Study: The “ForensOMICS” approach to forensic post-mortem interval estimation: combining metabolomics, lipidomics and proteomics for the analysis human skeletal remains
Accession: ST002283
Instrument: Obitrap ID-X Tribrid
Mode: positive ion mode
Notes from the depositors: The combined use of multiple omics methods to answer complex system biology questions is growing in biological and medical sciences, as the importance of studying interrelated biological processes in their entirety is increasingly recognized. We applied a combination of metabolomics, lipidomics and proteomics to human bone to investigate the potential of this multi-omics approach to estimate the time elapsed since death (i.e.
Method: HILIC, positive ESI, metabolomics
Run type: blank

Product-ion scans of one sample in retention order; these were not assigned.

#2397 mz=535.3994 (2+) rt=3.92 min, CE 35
{"mass_to_charge": [104.979, 111.766, 113.238, 131.962, 133.086, 142.740, 158.677, 160.009, 162.821, 173.458, 177.111, 181.829, 192.277, 242.965, 387.006, 414.665, 471.798, 508.092],
 "intensity": [5, 6, 6, 6, 31, 6, 6, 6, 7, 100, 11, 7, 7, 8, 8, 8, 10, 10]}

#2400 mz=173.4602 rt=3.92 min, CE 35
{"mass_to_charge": [58.063, 64.973, 91.982, 127.139],
 "intensity": [100, 65, 72, 72]}

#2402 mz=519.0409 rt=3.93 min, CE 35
{"mass_to_charge": [89.059, 135.921, 142.062, 176.945, 398.790],
 "intensity": [100, 46, 44, 40, 51]}

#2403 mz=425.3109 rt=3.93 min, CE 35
{"mass_to_charge": [195.900, 250.785, 254.029, 418.972],
 "intensity": [98, 87, 84, 100]}

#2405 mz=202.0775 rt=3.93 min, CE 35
{"mass_to_charge": [54.150, 88.124, 98.567, 114.443, 115.101, 143.198, 152.355, 162.343, 173.454, 173.464, 187.395, 202.077],
 "intensity": [3, 3, 3, 3, 3, 3, 3, 3, 24, 33, 4, 100]}

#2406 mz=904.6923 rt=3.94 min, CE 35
{"mass_to_charge": [93.005, 133.086, 135.891, 164.189, 169.921, 173.133, 182.917, 184.846, 255.883, 325.316, 368.653, 405.023, 455.811, 888.667],
 "intensity": [27, 100, 45, 58, 54, 52, 48, 55, 71, 55, 58, 63, 67, 98]}

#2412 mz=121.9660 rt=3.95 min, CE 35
{"mass_to_charge": [84.068, 92.007],
 "intensity": [100, 91]}

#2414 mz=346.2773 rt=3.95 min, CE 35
{"mass_to_charge": [75.026, 93.036, 111.099, 117.073, 160.206, 161.072, 183.847, 202.194, 212.028, 219.776, 304.229],
 "intensity": [39, 80, 19, 42, 22, 20, 20, 20, 21, 20, 100]}

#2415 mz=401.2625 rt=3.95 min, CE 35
{"mass_to_charge": [66.529, 84.422, 89.059, 116.999, 119.356, 119.361, 133.085, 147.348, 147.359, 147.368, 147.378, 173.461, 244.496],
 "intensity": [40, 37, 100, 41, 52, 38, 45, 66, 77, 68, 57, 88, 41]}

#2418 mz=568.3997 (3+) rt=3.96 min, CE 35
{"mass_to_charge": [144.501, 149.702, 173.460, 177.112, 205.714, 221.138, 240.725, 244.686, 273.830, 551.322, 551.452, 1412.232],
 "intensity": [7, 9, 100, 23, 10, 12, 9, 8, 9, 16, 20, 12]}

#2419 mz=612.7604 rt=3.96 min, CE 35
{"mass_to_charge": [89.059, 133.085, 184.190, 225.250, 239.974, 296.776, 330.096, 406.779, 558.260, 559.663],
 "intensity": [100, 55, 15, 16, 16, 15, 19, 14, 15, 15]}

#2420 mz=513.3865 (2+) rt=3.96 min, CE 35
{"mass_to_charge": [128.515, 133.085, 142.162, 142.682, 153.680, 162.517, 173.462, 177.112, 177.888, 199.125, 223.836, 252.988, 284.857, 380.732, 432.266, 478.959, 497.787, 534.084],
 "intensity": [8, 21, 9, 8, 10, 8, 100, 20, 10, 13, 11, 14, 12, 10, 11, 13, 13, 11]}

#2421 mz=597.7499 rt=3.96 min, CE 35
{"mass_to_charge": [87.044, 89.059, 133.086, 392.713],
 "intensity": [26, 100, 38, 16]}

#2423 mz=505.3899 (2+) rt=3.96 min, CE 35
{"mass_to_charge": [133.085, 168.106, 173.453, 173.463, 177.112, 195.896, 199.125, 207.500, 208.132, 221.138, 221.317, 307.132, 350.860, 362.221, 434.467, 503.305, 547.329, 894.491],
 "intensity": [95, 11, 25, 100, 56, 12, 19, 12, 12, 41, 12, 11, 11, 25, 13, 15, 26, 14]}

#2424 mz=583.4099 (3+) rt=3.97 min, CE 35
{"mass_to_charge": [147.942, 161.161, 163.657, 173.452, 173.463, 177.111, 258.647, 278.563, 282.279, 377.266, 538.539, 550.922, 997.507, 1145.011],
 "intensity": [11, 13, 10, 40, 100, 17, 15, 16, 30, 20, 46, 16, 19, 17]}

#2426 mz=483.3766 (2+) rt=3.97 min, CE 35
{"mass_to_charge": [104.750, 114.862, 118.625, 129.426, 133.086, 173.456, 173.465, 177.111, 234.828, 250.089, 277.126, 361.246, 429.507, 463.160, 487.275, 491.973, 722.821, 750.640],
 "intensity": [11, 10, 10, 10, 56, 100, 38, 33, 14, 14, 15, 14, 14, 14, 14, 16, 15, 18]}

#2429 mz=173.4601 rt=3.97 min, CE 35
{"mass_to_charge": [70.905, 124.923, 130.174, 134.095],
 "intensity": [85, 85, 86, 100]}

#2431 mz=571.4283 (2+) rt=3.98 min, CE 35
{"mass_to_charge": [132.062, 133.085, 134.089, 173.464, 177.112, 191.214, 221.639, 222.091, 251.052, 283.174, 341.340, 384.737, 434.706, 643.207, 697.441, 796.734, 805.667, 857.166],
 "intensity": [11, 100, 22, 13, 33, 11, 13, 13, 10, 13, 19, 14, 12, 13, 15, 13, 12, 13]}

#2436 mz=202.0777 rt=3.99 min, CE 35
{"mass_to_charge": [59.987, 105.973, 182.132, 192.993, 202.077],
 "intensity": [3, 3, 4, 3, 100]}

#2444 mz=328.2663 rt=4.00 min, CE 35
{"mass_to_charge": [64.921, 75.026, 89.059, 93.036, 98.984, 117.073, 259.956, 283.174, 296.076, 304.231, 323.656],
 "intensity": [23, 40, 52, 100, 70, 66, 26, 51, 26, 32, 23]}

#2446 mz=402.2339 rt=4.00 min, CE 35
{"mass_to_charge": [65.069, 130.167, 133.086, 258.749, 360.238, 373.195],
 "intensity": [85, 93, 88, 100, 87, 94]}

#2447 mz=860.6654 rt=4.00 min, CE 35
{"mass_to_charge": [91.864, 108.075, 109.055, 113.872, 120.151, 133.085, 177.112, 178.171, 215.902, 404.791, 451.124, 474.966, 521.404, 546.491, 574.909],
 "intensity": [41, 48, 51, 54, 55, 100, 95, 64, 72, 78, 86, 90, 91, 88, 81]}

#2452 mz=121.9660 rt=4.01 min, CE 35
{"mass_to_charge": [60.890, 93.057],
 "intensity": [73, 100]}

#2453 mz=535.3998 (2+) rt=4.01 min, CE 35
{"mass_to_charge": [133.085, 173.454, 173.464, 177.112, 211.910, 241.168, 243.905, 390.554, 397.245, 483.736, 489.806, 491.430, 521.941, 553.419, 654.040, 702.992, 704.833, 1053.755],
 "intensity": [55, 76, 100, 39, 21, 17, 17, 19, 21, 18, 22, 41, 21, 20, 22, 20, 18, 21]}

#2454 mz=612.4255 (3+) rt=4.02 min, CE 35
{"mass_to_charge": [166.397, 170.248, 173.460, 173.575, 177.112, 178.374, 180.034, 205.345, 242.488, 243.023, 300.822, 595.348, 595.476, 605.517, 690.943, 1478.653],
 "intensity": [12, 13, 100, 13, 22, 14, 14, 17, 15, 15, 16, 24, 62, 18, 17, 17]}

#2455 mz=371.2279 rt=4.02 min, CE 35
{"mass_to_charge": [89.059, 133.086, 152.027, 154.944, 169.054, 169.063, 266.833, 330.159],
 "intensity": [100, 68, 48, 49, 47, 47, 55, 51]}

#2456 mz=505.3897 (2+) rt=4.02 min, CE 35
{"mass_to_charge": [102.067, 133.085, 135.431, 146.990, 147.337, 147.346, 147.356, 147.366, 173.457, 198.827, 210.618, 262.152, 280.521, 296.160, 416.453, 416.914, 537.094, 556.755],
 "intensity": [24, 100, 20, 24, 36, 44, 44, 58, 50, 24, 29, 30, 32, 29, 27, 29, 28, 28]}

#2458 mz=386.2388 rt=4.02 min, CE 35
{"mass_to_charge": [79.940, 87.044, 127.914, 157.901, 234.194, 239.898, 325.329],
 "intensity": [53, 91, 54, 51, 45, 55, 100]}

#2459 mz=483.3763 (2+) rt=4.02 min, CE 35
{"mass_to_charge": [109.821, 110.299, 115.552, 119.220, 133.085, 152.341, 169.752, 173.456, 173.467, 340.212, 349.642, 361.239, 361.947, 435.391, 713.102, 853.846, 901.577],
 "intensity": [11, 10, 11, 14, 58, 14, 16, 100, 34, 19, 19, 17, 19, 18, 19, 20, 19]}

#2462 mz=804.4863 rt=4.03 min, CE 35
{"mass_to_charge": [89.060, 99.129, 105.070, 107.951, 133.085, 134.880, 136.150, 156.029, 180.953, 326.971, 497.598, 501.089, 629.685],
 "intensity": [57, 27, 100, 46, 76, 42, 38, 43, 44, 53, 47, 52, 53]}

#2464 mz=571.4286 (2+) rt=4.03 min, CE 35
{"mass_to_charge": [133.086, 134.089, 173.460, 177.112, 199.627, 221.138, 221.640, 265.162, 389.354, 428.761, 507.548, 578.911, 636.389, 905.696, 943.441, 949.719, 950.517, 1031.705],
 "intensity": [100, 23, 26, 45, 14, 24, 13, 14, 12, 14, 13, 13, 12, 18, 15, 19, 13, 23]}

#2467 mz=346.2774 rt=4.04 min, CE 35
{"mass_to_charge": [74.893, 75.026, 93.036, 117.073, 175.945, 237.279, 278.856, 280.069, 304.230],
 "intensity": [16, 48, 100, 42, 21, 18, 16, 16, 74]}

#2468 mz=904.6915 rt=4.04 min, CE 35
{"mass_to_charge": [133.086, 177.112, 396.368, 407.976, 434.124, 554.525, 756.847, 890.478],
 "intensity": [100, 93, 77, 68, 78, 77, 73, 72]}

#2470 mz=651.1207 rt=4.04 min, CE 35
{"mass_to_charge": [87.950, 89.059, 94.955, 133.086, 138.120, 209.077, 295.099, 308.151, 342.819, 374.688, 430.000],
 "intensity": [21, 100, 22, 37, 21, 22, 25, 22, 22, 27, 24]}

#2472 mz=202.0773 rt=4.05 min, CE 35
{"mass_to_charge": [59.980, 86.910, 95.107, 131.897, 162.858, 191.051, 202.077],
 "intensity": [3, 3, 4, 3, 3, 4, 100]}

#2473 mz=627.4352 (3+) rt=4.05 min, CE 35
{"mass_to_charge": [158.959, 173.456, 173.466, 177.022, 182.051, 246.664, 248.887, 368.703, 416.494, 430.732, 434.420, 439.723, 440.003, 704.119, 1140.808, 1357.036, 1651.336],
 "intensity": [16, 100, 46, 16, 15, 16, 19, 18, 20, 18, 18, 20, 19, 20, 20, 19, 21]}

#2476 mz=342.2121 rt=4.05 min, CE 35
{"mass_to_charge": [87.044, 90.992, 91.061, 169.904, 190.848, 269.036, 296.676],
 "intensity": [98, 87, 77, 100, 96, 90, 87]}

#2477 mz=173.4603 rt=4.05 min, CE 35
{"mass_to_charge": [50.046, 58.932, 69.069, 88.007, 88.010, 94.027, 126.890],
 "intensity": [80, 100, 78, 91, 86, 84, 79]}

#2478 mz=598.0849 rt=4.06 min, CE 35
{"mass_to_charge": [87.044, 89.059, 133.085, 177.112, 181.173, 373.147, 483.393],
 "intensity": [37, 100, 66, 35, 25, 30, 29]}

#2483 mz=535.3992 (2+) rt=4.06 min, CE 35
{"mass_to_charge": [111.842, 114.298, 123.845, 128.672, 131.070, 133.085, 166.490, 173.461, 177.112, 285.209, 289.771, 299.062, 339.317, 377.475, 381.799, 406.750, 448.044, 491.431],
 "intensity": [7, 8, 7, 8, 8, 31, 8, 100, 17, 9, 10, 11, 9, 10, 10, 16, 10, 19]}

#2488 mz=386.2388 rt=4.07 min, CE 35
{"mass_to_charge": [70.191, 104.819, 145.341, 151.915, 162.045, 165.308, 173.453, 173.462, 207.210],
 "intensity": [12, 12, 15, 11, 11, 14, 20, 100, 15]}

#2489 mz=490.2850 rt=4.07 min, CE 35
{"mass_to_charge": [89.059, 109.130, 116.868, 139.122, 146.869, 171.807, 195.831, 201.990, 218.117, 277.325, 331.357, 426.516],
 "intensity": [88, 84, 84, 85, 94, 86, 93, 99, 86, 87, 100, 93]}

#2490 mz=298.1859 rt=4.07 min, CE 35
{"mass_to_charge": [62.989, 87.044, 119.057, 124.076, 129.970, 198.036, 232.031],
 "intensity": [26, 100, 29, 32, 27, 31, 29]}

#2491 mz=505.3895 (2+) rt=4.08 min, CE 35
{"mass_to_charge": [133.085, 147.336, 147.346, 147.355, 147.364, 147.373, 155.099, 173.459, 177.112, 182.238, 216.115, 221.138, 283.176, 341.234, 362.221, 547.332, 569.237, 950.341],
 "intensity": [100, 18, 20, 32, 31, 16, 24, 39, 67, 16, 18, 39, 27, 18, 42, 26, 18, 18]}

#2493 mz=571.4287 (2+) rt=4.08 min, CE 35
{"mass_to_charge": [133.085, 134.089, 155.099, 173.461, 177.112, 193.889, 220.590, 221.138, 255.504, 257.838, 263.900, 318.672, 323.964, 402.320, 428.761, 503.067, 636.384, 724.437],
 "intensity": [100, 14, 13, 28, 53, 14, 13, 29, 13, 15, 15, 17, 14, 16, 21, 14, 21, 17]}

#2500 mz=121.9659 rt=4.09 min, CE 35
{"mass_to_charge": [94.018, 94.065, 109.044],
 "intensity": [82, 100, 84]}

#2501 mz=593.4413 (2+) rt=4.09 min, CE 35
{"mass_to_charge": [110.104, 133.086, 173.454, 173.463, 177.112, 182.594, 281.784, 307.550, 310.705, 313.825, 433.767, 734.592, 790.169, 907.935],
 "intensity": [12, 42, 53, 100, 27, 15, 17, 21, 17, 18, 20, 21, 18, 23]}

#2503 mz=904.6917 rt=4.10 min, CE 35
{"mass_to_charge": [95.053, 183.076, 254.157, 312.382, 428.699, 524.342, 724.408, 861.552, 888.670],
 "intensity": [43, 84, 79, 88, 91, 97, 96, 95, 100]}

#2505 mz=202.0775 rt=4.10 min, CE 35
{"mass_to_charge": [102.091, 108.016, 109.131, 202.078],
 "intensity": [4, 4, 3, 100]}

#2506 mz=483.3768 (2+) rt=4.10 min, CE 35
{"mass_to_charge": [133.085, 139.013, 151.118, 152.836, 159.908, 161.311, 165.395, 173.461, 177.111, 184.697, 217.891, 297.030, 442.820, 549.741, 583.540, 624.608, 797.470, 833.279],
 "intensity": [38, 12, 10, 9, 11, 12, 11, 100, 20, 11, 12, 15, 13, 12, 17, 13, 14, 14]}

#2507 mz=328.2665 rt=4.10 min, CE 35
{"mass_to_charge": [75.026, 89.059, 93.036, 98.984, 110.068, 117.073, 133.086, 133.091, 230.248, 240.218, 250.796],
 "intensity": [29, 55, 100, 45, 20, 32, 39, 19, 20, 19, 19]}

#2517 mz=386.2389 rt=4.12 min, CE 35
{"mass_to_charge": [66.941, 114.914, 144.847, 231.913, 325.329, 332.303, 371.866, 374.924],
 "intensity": [77, 78, 88, 84, 100, 84, 81, 98]}

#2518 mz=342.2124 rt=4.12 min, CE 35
{"mass_to_charge": [76.884, 87.044, 136.101, 140.058, 145.127, 194.845, 308.065, 311.300],
 "intensity": [83, 91, 87, 87, 86, 86, 87, 100]}

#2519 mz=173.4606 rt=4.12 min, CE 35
{"mass_to_charge": [54.975, 63.040, 92.935, 116.953],
 "intensity": [90, 90, 95, 100]}

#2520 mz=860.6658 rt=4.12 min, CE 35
{"mass_to_charge": [96.916, 133.085, 342.230, 444.517, 569.245],
 "intensity": [52, 100, 81, 87, 88]}

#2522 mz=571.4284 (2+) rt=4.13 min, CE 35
{"mass_to_charge": [119.952, 130.584, 133.086, 134.089, 156.451, 173.457, 177.112, 205.105, 216.053, 221.138, 221.639, 317.631, 367.097, 407.043, 428.762, 556.915, 563.416, 712.152],
 "intensity": [10, 11, 100, 18, 12, 24, 52, 11, 13, 20, 16, 12, 13, 13, 22, 13, 16, 19]}

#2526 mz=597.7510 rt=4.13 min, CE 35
{"mass_to_charge": [89.059, 104.907, 112.121, 114.838, 133.086, 177.112, 480.662],
 "intensity": [100, 18, 19, 20, 59, 31, 21]}

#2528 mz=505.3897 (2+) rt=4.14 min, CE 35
{"mass_to_charge": [133.085, 173.458, 177.112, 199.125, 221.138, 243.151, 288.678, 293.061, 330.284, 362.222, 362.724, 497.108, 503.308, 609.925, 635.388, 737.523, 831.041, 919.910],
 "intensity": [100, 24, 54, 15, 30, 17, 16, 15, 16, 45, 30, 16, 15, 16, 17, 16, 15, 17]}

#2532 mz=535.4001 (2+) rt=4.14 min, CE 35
{"mass_to_charge": [133.085, 147.340, 147.350, 147.359, 147.369, 147.379, 173.461, 177.112, 197.063, 203.124, 283.175, 290.242, 318.792, 427.912, 471.796, 489.806, 833.628, 877.908],
 "intensity": [100, 36, 53, 58, 47, 28, 60, 60, 28, 40, 33, 31, 41, 32, 59, 61, 31, 32]}

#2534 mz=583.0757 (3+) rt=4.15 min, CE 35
{"mass_to_charge": [142.102, 161.808, 165.089, 173.454, 173.463, 206.372, 227.989, 236.484, 260.750, 282.279, 283.283, 297.726, 307.244, 446.739, 538.539, 726.630, 1009.214],
 "intensity": [6, 8, 9, 48, 100, 10, 9, 9, 9, 17, 13, 9, 10, 9, 18, 11, 10]}
